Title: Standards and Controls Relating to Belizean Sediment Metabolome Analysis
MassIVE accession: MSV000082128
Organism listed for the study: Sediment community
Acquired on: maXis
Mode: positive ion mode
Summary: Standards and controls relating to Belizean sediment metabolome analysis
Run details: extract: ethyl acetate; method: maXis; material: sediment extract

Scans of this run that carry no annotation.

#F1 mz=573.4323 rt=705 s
133.0959 → 4
150.1296 → 3
177.0868 → 100
178.0858 → 10
178.1135 → 3
185.1526 → 7
199.1653 → 15
207.0966 → 55
208.1017 → 8
213.1826 → 5
253.1370 → 9
283.1497 → 46
284.1571 → 3
329.1921 → 13
359.2010 → 12
377.2137 → 3
383.3194 → 5
413.3744 → 4
465.3549 → 15
466.3559 → 7
483.3658 → 3
539.3720 → 3
541.4047 → 24
542.4075 → 11
559.4171 → 3
570.4374 → 5
571.4550 → 12
571.5564 → 3

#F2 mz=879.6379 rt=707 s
89.0612 → 1
124.0891 → 1
133.0611 → 1
177.0893 → 1
177.1065 → 1
233.7909 → 1
255.0763 → 1
282.2271 → 1
299.0615 → 1
311.2172 → 1
385.2494 → 2
429.3693 → 1
445.3055 → 1
451.3562 → 1
488.1496 → 1
634.4346 → 1
755.3844 → 1
875.5017 → 1
875.5518 → 1
875.6884 → 4
876.4888 → 1
876.5566 → 1
876.6025 → 1
876.6837 → 2
877.5328 → 1
877.5966 → 2
877.6933 → 1
879.6377 → 100

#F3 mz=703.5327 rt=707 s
89.0577 → 3
102.0718 → 2
117.0656 → 3
133.0655 → 5
133.0815 → 4
161.1313 → 3
181.1036 → 2
189.1235 → 4
276.2228 → 2
277.2245 → 4
286.0093 → 2
300.0610 → 4
300.1940 → 2
321.2425 → 2
337.1558 → 2
349.1706 → 3
359.0211 → 3
369.1771 → 2
371.0957 → 8
372.0997 → 4
415.2983 → 2
445.0926 → 2
447.1195 → 2
505.3654 → 3
667.3523 → 2
701.3555 → 4
701.5117 → 20
703.5312 → 100

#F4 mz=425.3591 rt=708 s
81.0699 → 1
133.0835 → 1
145.0952 → 1
160.0883 → 1
175.1105 → 1
177.1828 → 1
202.1575 → 1
211.1474 → 1
253.1902 → 1
299.2375 → 1
326.2468 → 1
393.3512 → 1
411.3618 → 2
423.3328 → 1
425.3597 → 100

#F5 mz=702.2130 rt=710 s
149.0441 → 7
167.0543 → 9
207.0274 → 6
223.0628 → 44
224.0648 → 8
225.0418 → 30
266.9988 → 12
281.0492 → 22
285.0083 → 31
286.0098 → 7
297.0811 → 27
299.0616 → 38
300.0604 → 11
301.0584 → 8
355.0682 → 58
356.0691 → 18
357.0691 → 12
359.0270 → 24
360.0268 → 9
365.2469 → 12
371.1008 → 100
372.0997 → 39
373.0979 → 15
429.0859 → 21
430.0867 → 16
445.1202 → 56
446.1191 → 20
447.1166 → 11

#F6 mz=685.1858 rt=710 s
147.0646 → 13
149.0421 → 23
167.0556 → 23
207.0313 → 26
223.0621 → 69
224.0629 → 14
225.0416 → 43
266.9972 → 23
281.0505 → 19
285.0074 → 41
297.0821 → 22
299.0583 → 52
300.0636 → 14
341.0185 → 20
355.0688 → 100
356.0687 → 41
357.0681 → 17
359.0275 → 68
360.0257 → 26
371.1001 → 100
372.1004 → 41
373.0988 → 20
429.0869 → 75
430.0883 → 31
431.0854 → 17
445.1177 → 62
446.1152 → 35
447.1198 → 16

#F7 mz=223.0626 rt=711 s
125.0688 → 15
135.0636 → 18
155.9724 → 12
159.9448 → 14
162.0960 → 15
191.9942 → 9
194.9938 → 14
197.9437 → 12
200.9620 → 12
207.0302 → 20
208.0283 → 13
209.0077 → 47
221.1371 → 14
223.0600 → 100

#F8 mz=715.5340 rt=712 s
163.0705 → 5
177.0870 → 100
178.0871 → 7
193.1187 → 5
207.0984 → 73
208.0975 → 8
223.1280 → 4
253.1406 → 13
254.1413 → 3
283.1516 → 41
284.1563 → 4
299.1815 → 2
301.1573 → 5
329.1954 → 5
359.2029 → 31
360.2039 → 7
575.4359 → 6
651.4797 → 48
652.4803 → 22
653.4825 → 3
669.4935 → 10
670.4901 → 6
696.5360 → 3
712.4996 → 2
712.5867 → 3
713.4800 → 3
713.5387 → 4
715.5307 → 15

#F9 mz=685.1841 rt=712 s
133.0827 → 23
177.0901 → 15
195.1021 → 14
207.0323 → 22
207.0995 → 15
223.0635 → 33
225.0475 → 30
239.0948 → 21
267.0139 → 15
281.0517 → 17
283.1513 → 18
299.0593 → 48
300.0635 → 13
341.0163 → 25
355.0705 → 100
356.0709 → 26
357.0586 → 18
359.0264 → 77
360.0237 → 20
361.0233 → 31
371.0999 → 61
373.0912 → 14
429.0910 → 67
430.0869 → 20
430.1113 → 16
431.0859 → 14
445.1160 → 48
651.4755 → 20

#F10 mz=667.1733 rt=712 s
89.0586 → 17
108.0872 → 31
125.0931 → 23
149.0424 → 39
175.1311 → 20
177.1121 → 40
178.1171 → 17
189.1675 → 18
225.0412 → 78
239.0934 → 82
257.1795 → 19
281.0500 → 26
285.0100 → 24
299.0595 → 26
349.1870 → 23
355.0663 → 57
355.0995 → 22
356.0729 → 19
359.0309 → 100
361.0344 → 22
395.2691 → 19
429.0889 → 96
430.0967 → 32
431.0812 → 27
647.4128 → 21
663.9562 → 19
664.4810 → 17
665.4398 → 50

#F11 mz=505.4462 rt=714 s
85.0991 → 31
87.0400 → 9
99.1142 → 19
101.0943 → 14
113.1326 → 32
117.0889 → 34
118.0894 → 8
127.1480 → 30
133.0865 → 7
141.1624 → 21
159.1329 → 8
171.1390 → 14
175.1312 → 32
185.1519 → 22
193.1462 → 10
197.2262 → 40
198.2304 → 10
199.1685 → 26
233.1762 → 11
255.2682 → 63
256.2673 → 20
313.3088 → 86
335.2386 → 6
371.3480 → 12
489.4059 → 6
502.3464 → 9
503.3612 → 22
505.4478 → 100

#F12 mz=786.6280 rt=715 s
83.0842 → 13
85.0980 → 9
87.0428 → 6
89.0600 → 12
99.0775 → 9
127.1665 → 6
133.0851 → 20
146.0253 → 6
147.0979 → 9
175.1339 → 8
177.1096 → 11
201.1585 → 6
221.1341 → 6
223.1198 → 6
229.2177 → 8
231.1616 → 7
277.2071 → 11
287.2535 → 7
330.1802 → 6
408.3728 → 6
421.3307 → 7
472.3311 → 8
530.3760 → 6
783.5267 → 10
784.2128 → 9
784.5340 → 8
784.6233 → 6
786.6346 → 100

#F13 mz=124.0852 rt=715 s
85.0364 → 3
92.0059 → 3
124.0854 → 100

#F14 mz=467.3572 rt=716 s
80.0527 → 5
85.0980 → 14
89.0573 → 45
107.0681 → 5
133.0817 → 36
141.0982 → 5
141.1613 → 8
161.1284 → 7
177.0883 → 8
177.1109 → 27
185.1897 → 10
219.1005 → 5
221.1354 → 11
225.1760 → 5
229.2184 → 29
265.1607 → 7
269.2473 → 8
282.2800 → 5
283.1603 → 6
311.2957 → 5
327.2013 → 24
328.2034 → 12
379.2982 → 9
464.5061 → 9
465.3636 → 9
465.4053 → 8
465.4364 → 6
467.3574 → 100

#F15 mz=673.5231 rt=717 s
87.0412 → 3
108.0827 → 3
117.0895 → 2
133.0901 → 1
139.0693 → 1
175.1344 → 5
183.0740 → 1
191.1265 → 1
217.1850 → 1
228.8132 → 1
233.1801 → 2
257.2597 → 1
299.0686 → 1
319.1757 → 1
329.1933 → 2
338.3330 → 1
385.2359 → 1
395.2622 → 1
430.0869 → 1
534.7242 → 1
552.3258 → 1
657.4909 → 2
657.5209 → 1
670.4547 → 4
670.9598 → 2
671.3893 → 3
671.5104 → 11
673.5239 → 100

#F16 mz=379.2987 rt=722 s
89.0583 → 4
98.9592 → 2
98.9827 → 100
116.9895 → 4
133.0814 → 6
141.1624 → 3
175.1518 → 2
195.1244 → 2
231.2190 → 2
239.1425 → 12
379.3028 → 14

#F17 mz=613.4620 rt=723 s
89.0593 → 5
115.0737 → 5
117.0853 → 2
133.0832 → 4
157.1234 → 4
176.7902 → 2
181.1013 → 2
197.1543 → 2
203.1777 → 2
209.1347 → 2
228.8182 → 2
233.1328 → 2
233.1770 → 2
255.2345 → 3
283.2580 → 2
287.2613 → 3
288.6965 → 2
295.2260 → 2
299.0580 → 2
325.1793 → 2
441.2882 → 2
453.3139 → 2
575.3948 → 3
576.5355 → 2
610.4196 → 4
611.4380 → 2
611.5084 → 2
613.4656 → 100

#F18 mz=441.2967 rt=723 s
98.9563 → 4
98.9820 → 15
133.1025 → 3
135.0783 → 3
137.1325 → 4
148.0755 → 4
149.1259 → 2
163.1488 → 2
239.1404 → 3
247.1745 → 5
261.2286 → 2
273.0913 → 3
298.2196 → 2
315.1557 → 4
324.8122 → 2
337.2051 → 3
359.0355 → 2
379.2943 → 4
381.2965 → 2
383.3311 → 4
401.2798 → 11
421.3549 → 3
424.3741 → 7
425.3903 → 3
438.8751 → 3
439.3747 → 21
439.4974 → 4
441.2991 → 100

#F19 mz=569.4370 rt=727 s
89.0582 → 2
108.0842 → 2
117.0919 → 6
133.0812 → 1
146.1093 → 3
157.1202 → 2
163.0729 → 2
175.1297 → 4
199.1653 → 1
204.1536 → 2
215.1839 → 1
233.1731 → 2
282.2811 → 3
283.2801 → 5
284.2833 → 1
287.2632 → 2
299.3043 → 2
310.3081 → 6
311.3163 → 5
327.3356 → 2
383.3427 → 2
566.4692 → 2
566.5696 → 12
566.6315 → 1
567.4053 → 2
567.4695 → 2
567.5671 → 3
569.4367 → 100

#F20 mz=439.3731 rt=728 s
85.0988 → 1
89.0534 → 1
98.9832 → 20
140.1084 → 1
141.0836 → 1
174.1404 → 1
179.1980 → 1
207.0243 → 1
209.0421 → 1
239.1414 → 5
240.1431 → 1
243.1797 → 1
283.1758 → 2
297.2691 → 1
310.9831 → 1
378.2791 → 1
378.3260 → 1
379.3005 → 5
380.2951 → 1
381.3821 → 1
393.3259 → 1
394.0327 → 1
401.2758 → 3
405.4127 → 1
419.3185 → 1
422.3604 → 1
437.3437 → 3
439.3744 → 100

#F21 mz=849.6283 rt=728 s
87.0430 → 1
98.9823 → 1
101.0961 → 2
115.0727 → 1
117.0885 → 4
133.0824 → 1
157.1181 → 1
173.1177 → 1
175.1293 → 4
195.1499 → 1
204.1520 → 2
233.1733 → 3
234.1822 → 1
262.1971 → 1
291.2193 → 1
379.2965 → 1
435.3434 → 4
436.3461 → 1
441.2994 → 2
808.0004 → 1
845.6785 → 4
846.5541 → 1
846.6722 → 3
847.6133 → 2
847.6777 → 1
849.6266 → 100

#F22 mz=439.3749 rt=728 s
85.1032 → 1
98.9830 → 20
107.0862 → 1
116.9939 → 1
123.0771 → 1
133.0959 → 1
151.1470 → 1
184.1613 → 1
220.0773 → 1
221.2322 → 1
239.1406 → 4
240.1375 → 1
252.1658 → 1
263.1867 → 1
288.2694 → 1
314.2015 → 1
320.0832 → 1
324.1896 → 1
358.2806 → 1
379.3000 → 8
380.3007 → 3
382.3684 → 1
393.3110 → 1
401.2749 → 1
401.3028 → 1
423.3559 → 1
437.3360 → 2
439.3739 → 100

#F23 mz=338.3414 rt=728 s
81.0713 → 6
97.0962 → 4
107.0774 → 8
109.0981 → 7
111.0791 → 4
115.0547 → 4
121.0955 → 5
125.0991 → 5
125.1316 → 6
128.1097 → 9
135.1140 → 7
142.1199 → 10
149.1277 → 6
156.1336 → 5
167.1422 → 11
180.1725 → 4
191.1701 → 4
194.0996 → 4
201.1612 → 3
226.2163 → 4
255.2115 → 4
262.2654 → 5
268.2206 → 4
296.2911 → 6
303.3058 → 6
321.3212 → 8
336.2504 → 4
338.3430 → 100

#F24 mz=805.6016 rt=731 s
87.0420 → 1
89.0602 → 1
101.0580 → 1
103.0726 → 1
175.1325 → 1
179.1116 → 1
233.1706 → 1
423.2710 → 1
801.5938 → 1
801.6490 → 3
802.5274 → 1
802.6061 → 1
802.6575 → 2
803.2162 → 1
803.4976 → 1
803.5695 → 2
803.6299 → 1
805.6019 → 100

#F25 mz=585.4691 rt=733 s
87.0425 → 4
87.0663 → 2
117.0900 → 2
169.1020 → 3
186.1199 → 3
195.1537 → 2
214.1413 → 2
215.1395 → 2
228.8230 → 2
234.1888 → 2
243.1558 → 2
247.8370 → 2
266.8321 → 2
301.1926 → 2
318.3214 → 2
351.2208 → 2
367.3016 → 2
380.2436 → 2
422.2912 → 2
429.2750 → 2
437.2744 → 2
440.8343 → 2
564.3776 → 2
567.4312 → 2
582.4346 → 3
582.9094 → 2
583.4539 → 29
585.4693 → 100

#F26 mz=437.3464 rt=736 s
83.0824 → 8
89.0552 → 10
95.0801 → 6
98.9820 → 100
99.1188 → 6
116.9943 → 8
125.1304 → 11
127.1150 → 6
133.0860 → 10
139.1456 → 10
147.1119 → 7
155.1830 → 6
156.1852 → 6
208.0847 → 6
233.2270 → 6
239.1396 → 15
253.2435 → 6
283.1772 → 8
288.2649 → 9
299.2106 → 7
353.2915 → 6
379.2936 → 45
380.3044 → 12
403.4520 → 7
421.3492 → 8
435.3428 → 11
435.4212 → 7
437.3488 → 32

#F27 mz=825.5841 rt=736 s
103.0776 → 4
117.0929 → 4
132.0938 → 3
147.1012 → 3
161.1196 → 5
173.1189 → 4
185.0939 → 4
227.2014 → 4
233.1308 → 4
233.1662 → 3
245.1256 → 3
279.1794 → 3
311.2002 → 9
312.2025 → 5
312.2332 → 4
339.2090 → 4
367.2651 → 10
368.2664 → 5
399.3066 → 4
459.3278 → 19
523.3571 → 6
621.0748 → 3
821.6115 → 12
822.5171 → 5
822.6158 → 11
822.8938 → 3
823.6304 → 4
825.5856 → 100

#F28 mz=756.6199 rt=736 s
85.0986 → 14
87.0419 → 11
89.0548 → 12
98.9805 → 12
99.0767 → 48
101.0922 → 11
108.0841 → 11
115.0722 → 14
117.0902 → 52
118.0940 → 12
147.1022 → 21
157.1194 → 32
175.1333 → 51
191.1295 → 20
197.2216 → 11
213.2199 → 14
233.1779 → 26
234.1766 → 12
255.2640 → 17
311.1975 → 15
313.3107 → 25
314.3117 → 12
379.2978 → 27
523.3885 → 12
753.5030 → 26
753.5775 → 13
754.5145 → 13
756.6176 → 100

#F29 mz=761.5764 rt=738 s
81.0310 → 7
85.0611 → 5
98.9821 → 28
103.0709 → 8
108.0848 → 6
117.0698 → 9
117.0875 → 8
157.1185 → 7
173.1142 → 5
177.1132 → 13
181.1313 → 5
206.1909 → 6
207.1002 → 10
215.1627 → 7
235.1582 → 7
268.2037 → 6
353.2514 → 6
365.2415 → 6
379.3010 → 9
380.2891 → 6
418.9883 → 6
543.3479 → 6
648.8528 → 6
757.5381 → 38
758.5466 → 66
758.7610 → 7
759.5597 → 37
761.5739 → 100

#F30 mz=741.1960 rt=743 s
147.0648 → 7
149.0436 → 19
167.0538 → 17
207.0312 → 6
221.0830 → 8
225.0411 → 19
239.0941 → 27
240.0913 → 7
281.0500 → 25
282.0521 → 8
283.0296 → 7
285.0086 → 8
295.1029 → 6
299.0607 → 100
300.0611 → 24
301.0578 → 12
341.0151 → 7
344.9758 → 12
355.0682 → 22
356.0698 → 7
359.0271 → 27
360.0251 → 7
415.0338 → 15
429.0888 → 38
430.0865 → 13
503.1065 → 60
504.1096 → 27
505.1031 → 14

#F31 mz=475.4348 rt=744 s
85.0988 → 29
99.1152 → 20
101.0930 → 7
113.1305 → 17
115.0544 → 6
117.0889 → 31
125.1295 → 6
127.1449 → 20
141.1593 → 15
151.0960 → 6
155.1838 → 8
169.1949 → 17
175.1294 → 25
183.2044 → 6
193.1412 → 7
195.1174 → 19
225.2570 → 53
233.1792 → 7
283.2972 → 58
284.3066 → 9
335.2678 → 6
341.3406 → 72
342.3462 → 18
359.3564 → 6
472.4122 → 6
473.3874 → 8
473.4235 → 13
475.4350 → 100

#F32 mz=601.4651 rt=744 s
117.0893 → 3
175.1299 → 4
177.0868 → 100
178.0876 → 11
207.0979 → 65
208.0990 → 13
215.1416 → 5
227.1921 → 5
244.1610 → 4
247.1568 → 3
253.1409 → 21
254.1409 → 3
283.1497 → 46
284.1534 → 10
329.1916 → 24
330.1909 → 5
351.2282 → 3
359.2022 → 21
360.2103 → 5
377.2129 → 4
493.3852 → 21
494.3923 → 11
516.3392 → 3
569.4352 → 30
587.4423 → 10
598.4717 → 12
599.4616 → 7
599.5093 → 5

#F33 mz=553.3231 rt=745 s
81.0705 → 4
109.0618 → 10
115.0743 → 3
141.0893 → 18
143.0988 → 3
160.9933 → 3
169.0839 → 66
170.0864 → 12
174.1338 → 3
179.0782 → 5
196.0542 → 3
226.1555 → 3
238.0617 → 3
273.1185 → 3
282.2775 → 3
371.2367 → 3
385.2429 → 8
409.1804 → 4
423.2514 → 5
521.3013 → 16
522.2962 → 12
550.5458 → 3
550.6238 → 22
551.4228 → 6
551.4529 → 6
551.5150 → 3
551.6274 → 14
553.3229 → 100

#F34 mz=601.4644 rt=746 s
101.0687 → 5
117.0892 → 7
124.0877 → 7
153.0525 → 5
177.0869 → 100
178.0934 → 5
186.1208 → 7
207.0975 → 59
215.1491 → 6
216.1868 → 6
226.1052 → 5
227.1996 → 13
253.1383 → 14
272.1931 → 5
279.2266 → 5
283.1488 → 37
329.1895 → 20
359.2036 → 18
411.3526 → 7
438.2866 → 6
493.3833 → 13
494.3868 → 5
569.4341 → 23
587.4471 → 5
598.4427 → 5
598.4872 → 18
599.4769 → 19
601.4653 → 11

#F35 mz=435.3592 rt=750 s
80.9717 → 2
98.9824 → 100
100.9870 → 2
116.9907 → 4
211.1088 → 35
212.1152 → 2
239.1402 → 2
323.2344 → 43
324.2339 → 6
379.2935 → 5
433.3498 → 5
435.3587 → 43

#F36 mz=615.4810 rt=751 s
87.0432 → 9
99.0793 → 11
108.0839 → 32
115.0726 → 9
117.0884 → 29
137.1042 → 30
163.0703 → 36
166.1265 → 20
175.1297 → 21
177.0869 → 100
195.1480 → 12
207.0977 → 44
215.1480 → 16
233.1721 → 14
239.1254 → 14
253.1395 → 19
269.1336 → 23
273.1951 → 9
283.1501 → 29
315.1772 → 14
345.1865 → 20
389.2512 → 9
447.2935 → 10
521.4169 → 13
522.4191 → 13
583.4547 → 30
584.4586 → 9
612.4873 → 9

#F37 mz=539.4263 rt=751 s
85.1020 → 2
175.1473 → 2
191.1626 → 2
193.1051 → 4
221.2269 → 2
225.0497 → 2
254.1544 → 2
282.2790 → 14
283.2859 → 4
285.2239 → 2
296.2402 → 2
309.2211 → 2
311.2729 → 2
317.1331 → 3
328.2651 → 2
367.2761 → 2
367.4200 → 2
415.2034 → 2
429.2815 → 2
464.5309 → 2
505.4111 → 3
521.4740 → 4
522.5252 → 3
523.4562 → 2
536.3240 → 3
536.3758 → 3
537.5395 → 6
539.4302 → 100

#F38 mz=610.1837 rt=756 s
99.0783 → 10
101.0946 → 8
108.0841 → 29
117.0891 → 38
137.1041 → 22
149.0398 → 14
166.1232 → 9
167.0538 → 12
175.1302 → 18
221.0804 → 24
225.0428 → 9
233.1717 → 11
239.0924 → 26
266.9957 → 22
281.0549 → 12
285.0089 → 37
286.0065 → 12
299.0595 → 35
300.0573 → 13
355.0678 → 100
356.0681 → 30
357.0646 → 13
371.1007 → 8
400.9840 → 10
415.0364 → 11
418.9950 → 11
607.4004 → 8
610.1821 → 90

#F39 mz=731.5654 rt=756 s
80.9422 → 2
99.0793 → 2
103.0718 → 1
117.0860 → 3
133.0812 → 1
133.0987 → 1
147.1003 → 1
171.1125 → 1
175.1311 → 2
191.1389 → 4
233.1737 → 1
253.1277 → 1
267.1304 → 1
309.1768 → 2
325.2133 → 1
327.2005 → 1
343.2354 → 2
355.2405 → 1
365.2435 → 2
367.2608 → 1
541.3747 → 1
623.4579 → 1
695.4152 → 4
697.4133 → 5
728.5601 → 2
728.6160 → 2
729.5816 → 12
731.5646 → 100

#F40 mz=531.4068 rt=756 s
85.1003 → 22
97.0989 → 6
101.0890 → 4
104.9981 → 39
106.0618 → 5
111.1145 → 7
127.1448 → 4
139.1488 → 5
169.1921 → 5
190.1583 → 53
191.1625 → 6
199.1650 → 5
213.1822 → 6
227.1947 → 5
273.1882 → 10
283.2989 → 14
291.1985 → 15
302.2472 → 6
320.2541 → 6
341.3403 → 23
345.2093 → 31
348.2055 → 3
354.1337 → 4
528.5517 → 5
529.3671 → 6
529.4355 → 5
529.4628 → 4
531.4078 → 100

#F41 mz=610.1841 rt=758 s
147.0640 → 4
149.0423 → 9
167.0535 → 7
221.0827 → 11
225.0405 → 3
239.0942 → 24
240.0937 → 5
266.9972 → 10
281.0495 → 10
285.0085 → 21
286.0082 → 4
299.0601 → 26
300.0618 → 5
301.0565 → 3
344.9752 → 4
355.0691 → 80
356.0694 → 26
357.0675 → 13
358.0683 → 4
371.1023 → 4
373.0794 → 5
400.9838 → 7
401.9865 → 3
415.0362 → 7
418.9935 → 7
577.1283 → 6
578.1258 → 4
610.1841 → 100

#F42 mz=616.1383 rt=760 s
147.0628 → 7
149.0431 → 19
167.0568 → 7
239.0944 → 18
240.0930 → 7
241.0920 → 16
268.9942 → 9
281.0507 → 7
283.0478 → 7
285.0090 → 11
286.0072 → 13
287.0053 → 13
288.0072 → 8
299.0605 → 16
300.0605 → 19
301.0579 → 19
302.0601 → 11
355.0685 → 17
356.0682 → 31
357.0685 → 49
358.0677 → 44
359.0655 → 18
421.9921 → 11
580.1224 → 11
613.1828 → 100
613.5049 → 8
614.1795 → 56
616.1392 → 71

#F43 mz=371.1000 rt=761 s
91.0572 → 16
93.0529 → 5
149.0444 → 8
189.1226 → 7
235.2008 → 5
250.9679 → 7
265.0155 → 7
266.9966 → 17
267.9933 → 6
268.9852 → 18
270.9975 → 7
281.0549 → 12
283.0435 → 7
285.0085 → 39
285.9970 → 14
287.0024 → 12
299.0611 → 20
300.0549 → 6
301.0439 → 10
313.2049 → 5
326.2828 → 5
355.0695 → 100
356.0649 → 38
357.0725 → 15
363.0906 → 6
369.3972 → 7
369.4263 → 8
371.1012 → 31

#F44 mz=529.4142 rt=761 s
94.0676 → 2
95.0793 → 2
111.1165 → 3
135.1147 → 2
146.0947 → 4
160.0748 → 3
188.1363 → 3
190.1577 → 30
191.1643 → 4
197.0864 → 2
202.1583 → 2
230.1839 → 3
284.2346 → 3
286.2514 → 100
287.2278 → 2
287.2555 → 25
302.2437 → 5
312.2590 → 5
320.2622 → 4
321.2611 → 3
340.2598 → 18
341.2653 → 6
384.3604 → 3
526.4314 → 2
527.4241 → 4
529.4100 → 9

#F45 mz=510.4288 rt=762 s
99.0786 → 6
109.0977 → 10
123.1149 → 5
133.0864 → 3
137.1320 → 5
163.1506 → 3
177.1125 → 4
191.1758 → 4
275.2736 → 3
283.2732 → 3
290.2936 → 4
291.3040 → 4
346.1507 → 3
389.3779 → 100
390.3840 → 21
407.3872 → 6
412.3543 → 5
482.4341 → 19
489.4650 → 3
491.5137 → 3
492.4163 → 5
507.3654 → 4
507.4327 → 5
507.4644 → 5
508.3622 → 4
508.4109 → 7
508.5485 → 3
510.4353 → 22

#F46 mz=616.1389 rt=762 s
149.0418 → 20
239.0915 → 20
240.0917 → 18
241.0916 → 17
242.0928 → 10
267.9951 → 9
268.9919 → 9
285.0073 → 16
286.0117 → 9
287.0080 → 17
288.0077 → 8
299.0608 → 17
300.0622 → 17
301.0618 → 15
302.0583 → 9
355.0700 → 21
356.0706 → 28
357.0672 → 51
358.0662 → 55
359.0681 → 18
418.0370 → 9
421.9942 → 14
422.9892 → 8
580.1247 → 15
613.1813 → 100
613.4976 → 10
614.1782 → 49
616.1401 → 79

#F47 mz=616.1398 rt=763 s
177.0862 → 17
207.0975 → 12
221.0833 → 8
239.0937 → 14
240.0932 → 8
241.0894 → 11
268.9949 → 7
283.0480 → 8
283.1505 → 13
285.0086 → 16
287.0100 → 18
288.0050 → 8
299.0594 → 13
300.0602 → 9
301.0584 → 21
302.0584 → 6
355.0695 → 11
356.0692 → 21
357.0672 → 47
358.0664 → 32
359.0714 → 11
403.9757 → 7
421.9925 → 8
580.1185 → 14
613.1820 → 100
613.5057 → 11
614.1776 → 50
616.1400 → 50

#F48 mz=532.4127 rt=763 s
94.0649 → 2
104.9961 → 3
109.0971 → 2
123.1119 → 2
132.0725 → 2
184.1975 → 2
190.1566 → 14
190.8394 → 2
191.1655 → 3
202.1550 → 2
217.1855 → 2
250.1620 → 4
251.1539 → 2
260.2379 → 2
282.2777 → 2
286.2538 → 13
302.2483 → 3
320.2630 → 4
340.2639 → 4
345.2000 → 4
394.3499 → 4
446.3170 → 2
489.3386 → 3
514.2548 → 2
516.4817 → 4
529.4101 → 5
530.4384 → 3
532.4123 → 100

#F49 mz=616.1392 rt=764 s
149.0432 → 11
177.0887 → 20
207.0957 → 14
239.0944 → 16
240.0954 → 12
241.0915 → 10
266.9951 → 8
268.9926 → 9
283.1682 → 19
285.0092 → 17
287.0056 → 15
299.2567 → 17
300.0645 → 9
301.0590 → 22
302.0581 → 9
355.0721 → 12
356.0686 → 34
357.0649 → 47
358.0645 → 33
359.0676 → 14
493.0567 → 9
507.4030 → 18
613.1837 → 100
613.4413 → 9
613.5010 → 31
614.1838 → 46
614.5044 → 16
616.1331 → 31

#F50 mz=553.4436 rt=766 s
158.0881 → 1
169.0850 → 1
234.1955 → 1
264.1192 → 1
282.2883 → 1
290.9966 → 1
296.2992 → 1
296.3330 → 1
298.3482 → 1
307.2282 → 1
311.2785 → 1
313.3314 → 1
321.3093 → 1
371.2803 → 1
408.3339 → 1
430.7613 → 1
468.2712 → 1
495.5621 → 1
499.3279 → 1
519.4888 → 2
520.4744 → 1
521.3001 → 2
550.5527 → 1
550.6305 → 13
551.4403 → 2
551.5347 → 1
551.6277 → 6
553.4436 → 100

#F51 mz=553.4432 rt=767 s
87.9819 → 1
117.0663 → 2
117.0897 → 3
165.1672 → 1
173.1219 → 2
185.1610 → 2
207.7820 → 1
215.1502 → 1
267.1782 → 2
280.2636 → 2
282.2761 → 2
293.7022 → 2
298.2131 → 1
298.3515 → 2
344.2113 → 1
385.2504 → 3
394.4035 → 2
494.5635 → 4
506.4207 → 1
521.3078 → 1
534.4816 → 3
550.4240 → 2
550.5143 → 2
550.6301 → 19
551.4263 → 5
551.5378 → 2
551.6353 → 11
553.4433 → 100
